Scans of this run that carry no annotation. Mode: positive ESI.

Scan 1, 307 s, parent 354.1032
354.103,100  351.218,17  309.214,21  267.119,34  215.020,60  197.014,20

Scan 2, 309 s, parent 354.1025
354.100,100  267.120,30  215.023,56  197.011,63  105.032,29

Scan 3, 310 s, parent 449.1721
449.178,99  447.267,21  447.173,8  394.093,14  393.084,68  338.032,10  337.025,100  333.096,12  229.067,19  175.016,7  163.014,13  149.059,64  149.023,14  105.033,11

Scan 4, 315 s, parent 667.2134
622.019,8  610.255,8  609.249,27  549.228,13  489.206,7  354.102,20  353.100,100  339.110,4  338.107,11  337.105,62  335.218,13  287.160,4  227.141,10  169.101,4

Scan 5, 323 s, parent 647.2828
417.081,4  411.165,7  410.166,25  409.162,100  407.212,5  338.108,5  337.103,33  336.221,8  335.224,15  335.175,4  287.163,5  261.109,7  227.146,8  149.063,4

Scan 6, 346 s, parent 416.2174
413.289,5  359.218,5  301.175,6  217.080,5  179.003,5  163.037,5  135.078,19  133.062,5  120.086,7  119.085,100  91.055,7

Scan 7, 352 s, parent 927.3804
927.380,100  869.363,3  868.362,10  867.361,24  808.331,2  807.337,6  747.311,2  687.292,1  627.280,2  426.237,2  425.238,4  366.213,2  365.213,4  305.190,3

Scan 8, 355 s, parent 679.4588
679.459,100  677.438,5  387.207,3  385.172,3  381.124,3  369.191,3  367.157,7  366.136,7  365.136,25  363.119,5  349.153,3  338.106,3  337.102,15  335.218,4

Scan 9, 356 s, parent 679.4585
679.458,100  677.437,5  369.187,5  367.206,3  366.139,8  365.228,3  365.136,34  363.119,3  351.166,3  349.146,3  338.111,7  337.229,3  337.105,18  335.214,4

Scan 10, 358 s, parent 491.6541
476.109,8  475.106,29  389.091,8  371.080,12  335.099,13  334.096,100  285.065,8  267.054,6  215.023,9  197.012,6  179.002,4  150.062,5  149.059,51  105.033,29

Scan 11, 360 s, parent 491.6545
476.109,8  475.106,31  389.090,8  371.080,13  335.099,12  334.096,100  285.064,9  267.054,6  215.023,10  197.012,7  179.002,4  150.063,6  149.059,53  105.033,30

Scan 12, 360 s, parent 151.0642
149.059,18  107.038,1  106.038,15  105.034,100  96.052,3  95.048,30  78.041,2  77.038,21

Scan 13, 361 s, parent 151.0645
149.059,18  106.037,15  105.034,100  96.052,3  95.048,29  78.041,2  77.038,19

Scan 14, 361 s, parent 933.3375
660.249,1  639.234,1  638.238,3  637.234,10  623.217,2  622.225,2  621.226,10  620.227,34  619.224,100  470.050,1  469.047,8  451.038,2

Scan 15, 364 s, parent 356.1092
311.081,5  285.064,4  267.053,3  215.021,11  197.013,9  179.000,6  163.075,3  160.991,2  150.062,2  149.059,100  145.018,2  119.049,14  105.033,50  105.005,2

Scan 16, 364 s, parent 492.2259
476.109,7  475.106,30  389.091,8  371.080,12  345.066,3  335.099,10  334.096,100  285.065,8  267.055,6  215.022,10  197.012,6  150.062,6  149.059,58  105.033,31

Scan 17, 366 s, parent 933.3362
670.332,1  669.326,4  638.237,3  637.232,9  623.219,2  622.222,2  621.371,1  621.224,11  620.226,33  619.222,100  470.048,1  469.047,8  451.037,2  373.225,2

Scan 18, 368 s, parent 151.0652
149.059,20  107.040,1  106.037,16  105.035,100  96.052,3  95.048,31  78.042,2  77.038,20

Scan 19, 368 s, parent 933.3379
669.328,2  638.237,4  637.234,10  623.215,2  622.227,2  621.227,11  620.227,35  619.223,100  470.049,1  469.048,7  451.032,1

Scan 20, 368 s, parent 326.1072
225.061,12  215.026,4  207.051,7  199.042,8  150.065,9  149.060,100  106.036,5  105.033,61  95.049,5

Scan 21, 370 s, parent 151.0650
149.060,20  106.038,16  105.034,100  96.052,4  95.048,31  78.040,2  77.037,24

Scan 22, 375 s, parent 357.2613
357.263,100  355.217,3  249.065,6  163.077,5  149.057,3  105.032,11

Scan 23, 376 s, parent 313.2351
313.235,16  294.215,1  293.210,6  215.021,1  150.062,5  149.059,100  133.101,1  106.036,1  105.033,34

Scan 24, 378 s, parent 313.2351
313.234,19  294.213,1  293.209,6  150.063,6  149.059,100  135.118,1  106.035,2  105.033,33  95.084,2

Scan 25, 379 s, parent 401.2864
401.287,100  399.298,1  371.079,1  345.144,4  289.076,1  271.077,1  215.021,1  197.009,1  156.083,1  149.059,2  105.032,1

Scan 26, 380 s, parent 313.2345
313.234,29  294.221,2  293.208,4  150.063,6  149.059,100  121.101,2  106.036,3  105.033,40  95.048,1

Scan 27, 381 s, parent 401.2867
401.287,100  399.185,10  345.142,2  215.027,1  213.148,2  212.141,3  204.045,5  170.095,1  157.086,3  156.079,12  155.074,7  154.064,2  149.060,2  123.078,2

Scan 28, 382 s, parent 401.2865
401.287,100  399.184,9  215.021,1  212.144,5  204.043,2  197.014,1  187.064,1  169.087,1  157.081,2  156.079,10  155.073,7  154.064,3  149.061,2  123.077,1

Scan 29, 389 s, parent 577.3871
577.391,100  575.312,3  574.381,3  365.136,9  361.195,3  339.108,3  338.110,10  337.171,3  337.104,61  275.121,7  262.116,5  261.111,26  227.127,4  149.060,3

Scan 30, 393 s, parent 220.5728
216.031,6  215.023,100  212.986,7  197.011,69  179.002,42  168.996,8  160.991,21  153.991,5  150.982,20  106.038,10  105.034,64  95.049,13  77.038,8  56.965,7

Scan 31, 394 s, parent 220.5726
216.025,10  215.023,100  212.988,7  198.017,10  197.011,72  179.001,41  168.995,12  160.990,23  150.980,19  149.986,7  106.042,7  105.034,78  95.048,14  77.036,7

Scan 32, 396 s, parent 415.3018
415.301,100  253.085,8  209.057,6  163.076,6  149.059,9  105.033,13

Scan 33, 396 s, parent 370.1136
317.494,14  282.280,44  163.074,46  105.033,100

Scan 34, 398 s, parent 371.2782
371.275,100  282.279,18  163.075,7  105.032,28

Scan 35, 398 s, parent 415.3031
415.301,100  261.107,3  253.088,4  209.058,3  163.077,2  149.054,2  105.032,4

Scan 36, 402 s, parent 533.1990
522.150,10  521.146,32  504.140,32  503.136,95  400.114,10  399.111,45  381.100,14  363.129,14  362.127,100  301.109,29  215.023,13  164.079,10  163.075,89  105.033,73

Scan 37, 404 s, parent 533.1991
521.147,34  504.140,30  503.137,92  400.115,14  399.111,59  381.101,20  363.131,11  362.127,93  301.109,34  215.022,14  197.012,10  164.078,12  163.075,100  105.033,88

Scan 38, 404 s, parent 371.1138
293.034,5  253.016,4  237.005,3  212.986,2  209.022,2  191.003,2  181.016,2  164.994,2  164.079,3  163.075,37  106.036,6  105.033,100  95.048,4  77.037,3

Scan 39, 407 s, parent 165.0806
163.076,1  106.038,12  105.035,100  96.052,2  95.048,30  78.041,2  77.038,19

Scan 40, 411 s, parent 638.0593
636.373,27  635.435,34  495.257,41  451.231,38  407.204,43  337.206,82  291.234,42  247.206,76  188.104,37  177.113,75  144.077,44  133.085,100  121.066,51  89.060,54

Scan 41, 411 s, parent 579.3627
495.254,28  451.231,38  407.203,39  291.233,34  247.207,65  242.283,21  177.113,48  166.088,23  144.077,36  133.085,100  124.082,30  121.064,50  102.068,23  89.059,55

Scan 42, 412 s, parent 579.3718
495.266,31  451.237,38  407.212,39  363.184,24  291.236,34  247.211,44  177.116,53  166.094,32  147.084,23  144.080,40  133.088,100  121.066,56  102.068,27  89.061,68

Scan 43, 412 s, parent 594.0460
591.417,22  495.267,25  451.240,40  407.211,37  291.237,35  247.211,58  177.115,50  166.095,40  165.094,22  144.081,39  133.088,100  121.066,52  102.068,19  89.060,48

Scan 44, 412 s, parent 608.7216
606.435,27  605.432,52  495.270,28  451.239,44  407.213,49  291.239,31  247.212,49  177.115,70  166.095,42  165.096,23  144.080,53  133.088,100  121.067,34  89.061,34

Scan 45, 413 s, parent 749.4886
747.476,36  746.972,56  746.466,66  451.249,23  407.220,21  291.244,58  247.216,69  177.119,51  166.097,22  144.082,37  133.090,100  124.084,19  121.069,25  89.062,42

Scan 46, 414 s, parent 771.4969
771.489,100  769.495,5  768.989,9  768.481,8  451.248,3  407.220,2  291.244,7  247.215,8  177.119,7  166.097,4  144.082,4  133.091,13  121.069,2  89.062,5

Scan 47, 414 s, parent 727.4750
725.459,33  724.956,59  724.451,70  451.248,19  407.219,20  291.243,56  247.215,64  177.120,53  166.096,25  144.082,27  133.091,100  124.085,25  121.068,29  89.062,41

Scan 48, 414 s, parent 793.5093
793.503,100  791.519,5  791.001,8  790.493,8  451.248,3  407.220,3  291.243,7  247.216,7  188.110,2  177.119,6  166.097,4  144.083,4  133.091,12  89.062,4

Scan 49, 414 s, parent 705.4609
702.940,1  702.438,2  367.156,2  366.154,19  365.150,100  291.245,1  247.216,1  243.109,1  177.119,1  163.082,3  133.091,2

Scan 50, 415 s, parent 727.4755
727.466,100  725.467,4  724.963,7  724.457,8  451.252,3  407.221,2  291.245,5  247.217,7  177.120,5  166.098,3  144.083,4  133.092,11  121.069,3  89.063,4

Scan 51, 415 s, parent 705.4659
703.448,1  702.947,2  702.442,3  367.160,2  366.156,19  365.153,100  291.246,2  247.217,2  243.110,1  177.120,2  163.083,3  133.092,3  121.069,1  89.063,2

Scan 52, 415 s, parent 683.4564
681.433,38  680.932,68  680.429,90  451.251,23  366.158,21  291.246,51  247.217,71  177.121,53  166.097,20  144.083,29  133.092,100  124.085,22  121.070,27  89.063,42

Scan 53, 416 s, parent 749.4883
749.481,100  747.479,4  746.976,7  746.471,8  451.251,3  407.223,3  291.247,6  247.217,7  177.120,6  166.098,3  144.084,4  133.091,11  121.070,3  89.063,4

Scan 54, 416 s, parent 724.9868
495.280,18  451.251,26  407.224,19  365.153,24  291.245,49  247.217,61  177.121,44  166.098,22  165.098,20  144.084,30  133.092,100  124.086,16  121.070,25  89.063,38

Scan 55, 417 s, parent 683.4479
683.440,100  681.437,3  680.934,6  680.431,8  451.252,2  407.224,2  366.158,2  291.246,4  247.218,6  177.121,5  144.083,2  133.092,9  121.070,3  89.063,4

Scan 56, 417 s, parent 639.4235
637.406,39  636.904,67  636.403,100  495.282,17  451.253,20  291.246,38  247.218,55  177.121,33  166.098,19  144.084,23  133.092,85  124.086,17  121.071,34  89.063,34

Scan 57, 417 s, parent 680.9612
495.279,14  451.254,16  407.224,17  366.158,19  365.154,100  337.121,32  291.246,33  247.218,43  177.121,29  166.098,15  144.083,22  133.092,58  121.070,21  89.063,25

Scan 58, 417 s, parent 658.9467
495.278,19  451.253,26  407.223,27  365.154,19  291.247,41  247.218,69  177.121,47  166.099,26  165.099,19  147.087,15  144.083,37  133.092,100  121.070,35  89.064,46

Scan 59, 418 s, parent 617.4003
617.396,100  615.389,3  614.889,7  614.387,10  540.031,3  451.253,2  407.225,2  291.245,3  247.217,5  177.120,3  144.084,2  133.091,7  121.069,2  89.063,4

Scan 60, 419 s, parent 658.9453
451.251,37  407.224,26  365.152,60  291.245,54  247.217,81  177.120,49  166.098,37  165.099,25  147.086,24  144.083,34  133.092,100  124.087,29  121.070,45  89.063,47

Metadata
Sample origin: Homo sapiens
Instrument: maXis
Preparation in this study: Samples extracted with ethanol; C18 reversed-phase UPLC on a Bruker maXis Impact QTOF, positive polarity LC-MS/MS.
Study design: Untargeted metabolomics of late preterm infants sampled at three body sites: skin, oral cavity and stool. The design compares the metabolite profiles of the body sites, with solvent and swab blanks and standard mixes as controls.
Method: C18 RP-UPLC maXis Impact positive mode
Clinical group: healthy late preterm infant
Material: skin swab
